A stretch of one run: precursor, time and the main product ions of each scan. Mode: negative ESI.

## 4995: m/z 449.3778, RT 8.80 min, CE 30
281.2488	100.0
281.3510	6.3

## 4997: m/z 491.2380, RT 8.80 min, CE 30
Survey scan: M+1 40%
255.2339	100.0

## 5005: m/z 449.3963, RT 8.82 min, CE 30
281.2488	100.0

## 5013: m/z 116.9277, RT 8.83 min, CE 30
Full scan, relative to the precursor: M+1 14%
100.9249	100.0

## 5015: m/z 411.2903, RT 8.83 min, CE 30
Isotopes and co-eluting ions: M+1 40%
145.0299	55.1
411.2914	100.0

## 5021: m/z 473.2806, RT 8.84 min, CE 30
473.2844	100.0
473.7131	4.4

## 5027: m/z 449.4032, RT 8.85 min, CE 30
167.0117	4.1
281.2488	100.0
281.3481	3.3

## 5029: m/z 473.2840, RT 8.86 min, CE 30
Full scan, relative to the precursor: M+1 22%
473.2837	100.0

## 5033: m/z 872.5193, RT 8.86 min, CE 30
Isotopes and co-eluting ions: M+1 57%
100.9337	96.1
130.9439	100.0

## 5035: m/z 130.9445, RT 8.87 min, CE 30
100.9332	100.0

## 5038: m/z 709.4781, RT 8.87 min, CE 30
279.2328	100.0

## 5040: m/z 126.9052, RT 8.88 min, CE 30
126.9056	100.0

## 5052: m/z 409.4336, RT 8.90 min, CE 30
335.2387	100.0
394.2838	11.1

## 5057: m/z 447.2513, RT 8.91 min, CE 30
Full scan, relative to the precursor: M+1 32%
279.2318	100.0

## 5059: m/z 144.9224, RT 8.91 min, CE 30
100.9345	100.0

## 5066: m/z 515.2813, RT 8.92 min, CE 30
191.0557	38.0
279.2335	14.0
347.2598	100.0
477.7670	10.3

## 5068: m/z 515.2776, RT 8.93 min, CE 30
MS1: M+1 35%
135.0447	12.5
191.0551	19.3
347.2593	100.0

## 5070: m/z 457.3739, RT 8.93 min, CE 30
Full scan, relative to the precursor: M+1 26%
313.2570	10.2
385.3143	100.0
385.4109	4.8
457.3724	34.0

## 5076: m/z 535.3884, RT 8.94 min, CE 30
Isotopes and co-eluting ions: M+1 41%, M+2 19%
489.3784	100.0

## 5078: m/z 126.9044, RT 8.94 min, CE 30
126.9043	100.0

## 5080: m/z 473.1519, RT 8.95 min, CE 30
205.1601	100.0
457.2481	48.6

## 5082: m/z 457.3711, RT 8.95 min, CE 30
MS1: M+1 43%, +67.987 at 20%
135.0450	8.4
313.2584	10.2
385.3148	100.0
457.3735	39.7

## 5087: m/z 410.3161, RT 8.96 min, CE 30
336.2407	6.4
410.3162	100.0

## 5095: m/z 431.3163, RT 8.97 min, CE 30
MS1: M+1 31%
117.0341	100.0
431.3185	73.4

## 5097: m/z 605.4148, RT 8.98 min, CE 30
445.2046	10.8
459.2210	4.6
504.2173	100.0
504.5230	3.4
518.2367	14.0
519.2420	54.7
573.2535	5.5

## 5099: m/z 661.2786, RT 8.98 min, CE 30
152.9965	23.6
255.2328	100.0

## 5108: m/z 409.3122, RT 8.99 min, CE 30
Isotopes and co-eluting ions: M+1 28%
335.2368	5.6
409.3119	100.0

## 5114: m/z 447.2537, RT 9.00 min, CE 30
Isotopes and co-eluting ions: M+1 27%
279.2328	100.0

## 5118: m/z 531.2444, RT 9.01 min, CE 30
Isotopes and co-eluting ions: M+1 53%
281.2524	7.1
531.2444	100.0

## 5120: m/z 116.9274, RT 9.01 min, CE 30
100.9252	100.0

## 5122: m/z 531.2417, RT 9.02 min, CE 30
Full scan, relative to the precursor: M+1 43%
531.2440	100.0

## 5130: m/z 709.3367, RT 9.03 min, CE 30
193.0510	36.3
279.2338	100.0
349.2753	53.6

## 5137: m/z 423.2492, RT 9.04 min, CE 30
146.6116	5.5
255.2328	100.0

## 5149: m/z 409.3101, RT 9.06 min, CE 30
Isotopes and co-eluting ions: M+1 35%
335.2374	4.8
409.3118	100.0

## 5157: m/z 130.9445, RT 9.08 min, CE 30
100.9336	100.0

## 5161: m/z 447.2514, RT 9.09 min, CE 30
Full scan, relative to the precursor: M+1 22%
279.2319	100.0

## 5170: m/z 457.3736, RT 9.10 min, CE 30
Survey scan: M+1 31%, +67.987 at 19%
313.2571	9.4
331.2685	8.4
385.3150	100.0
385.8354	5.4
457.3712	39.6

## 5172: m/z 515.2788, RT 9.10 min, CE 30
279.2331	18.6
347.2597	100.0
353.0852	18.6

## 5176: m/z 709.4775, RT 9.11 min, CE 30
279.2340	100.0
280.2528	13.5
349.2756	35.7
709.4823	13.4

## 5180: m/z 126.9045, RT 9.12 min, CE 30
126.9049	100.0

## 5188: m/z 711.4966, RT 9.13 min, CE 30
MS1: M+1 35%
277.2185	100.0

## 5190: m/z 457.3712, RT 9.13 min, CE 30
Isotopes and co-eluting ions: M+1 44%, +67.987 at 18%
313.2580	13.1
385.3155	100.0
457.3725	44.1

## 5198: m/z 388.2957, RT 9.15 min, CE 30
118.0396	33.3
119.0491	25.1
145.0291	48.6
146.0328	35.7
299.9544	15.3
388.2929	100.0

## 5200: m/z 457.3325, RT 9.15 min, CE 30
117.0355	8.6
135.0455	9.1
313.2554	24.0
367.3096	7.3
385.3154	100.0
457.3332	17.0

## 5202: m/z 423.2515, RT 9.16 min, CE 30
255.2348	100.0

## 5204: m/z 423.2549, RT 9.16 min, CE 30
255.2324	100.0

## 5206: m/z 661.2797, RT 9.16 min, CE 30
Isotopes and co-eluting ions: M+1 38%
152.9951	24.4
171.0058	40.8
255.2330	100.0

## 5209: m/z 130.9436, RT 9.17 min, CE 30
100.4673	100.0

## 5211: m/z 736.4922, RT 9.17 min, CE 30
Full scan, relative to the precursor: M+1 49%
130.9419	24.5
152.9961	22.6
277.2174	41.7
279.2333	73.1
736.4973	100.0

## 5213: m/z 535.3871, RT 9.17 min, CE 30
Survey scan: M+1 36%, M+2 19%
489.3782	100.0

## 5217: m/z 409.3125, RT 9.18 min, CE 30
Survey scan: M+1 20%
335.2367	7.5
409.3116	100.0

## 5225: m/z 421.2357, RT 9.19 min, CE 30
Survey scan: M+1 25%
185.0216	100.0

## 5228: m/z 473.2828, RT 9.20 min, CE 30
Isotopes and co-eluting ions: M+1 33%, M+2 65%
473.1938	3.3
473.2835	100.0

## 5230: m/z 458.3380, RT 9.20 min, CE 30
117.0344	84.4
385.3126	23.9
386.3180	98.7
458.3394	100.0

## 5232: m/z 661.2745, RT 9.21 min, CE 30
152.9954	12.4
171.0086	21.6
255.2337	100.0

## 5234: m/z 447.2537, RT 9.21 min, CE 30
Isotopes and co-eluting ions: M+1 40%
279.2328	100.0

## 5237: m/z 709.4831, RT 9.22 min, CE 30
279.2330	100.0

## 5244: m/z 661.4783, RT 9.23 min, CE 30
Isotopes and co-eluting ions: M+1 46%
152.9958	44.0
255.2333	100.0

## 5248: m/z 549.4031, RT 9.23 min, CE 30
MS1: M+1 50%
549.5278	100.0

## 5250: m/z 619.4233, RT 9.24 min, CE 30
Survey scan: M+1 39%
493.8387	100.0

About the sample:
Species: Ipomoea batatas
Acquired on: Shimadzu LCMS-9030
Method: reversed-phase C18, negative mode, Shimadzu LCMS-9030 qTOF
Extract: 80% methanol
Strain: Blesbok
Material: leaves
Run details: sample source: leaves Biological Replication; chromatography: Reversed phase; Shim pack Velox C18 (100 x 2.1 mm, 2.7 um)
Dataset: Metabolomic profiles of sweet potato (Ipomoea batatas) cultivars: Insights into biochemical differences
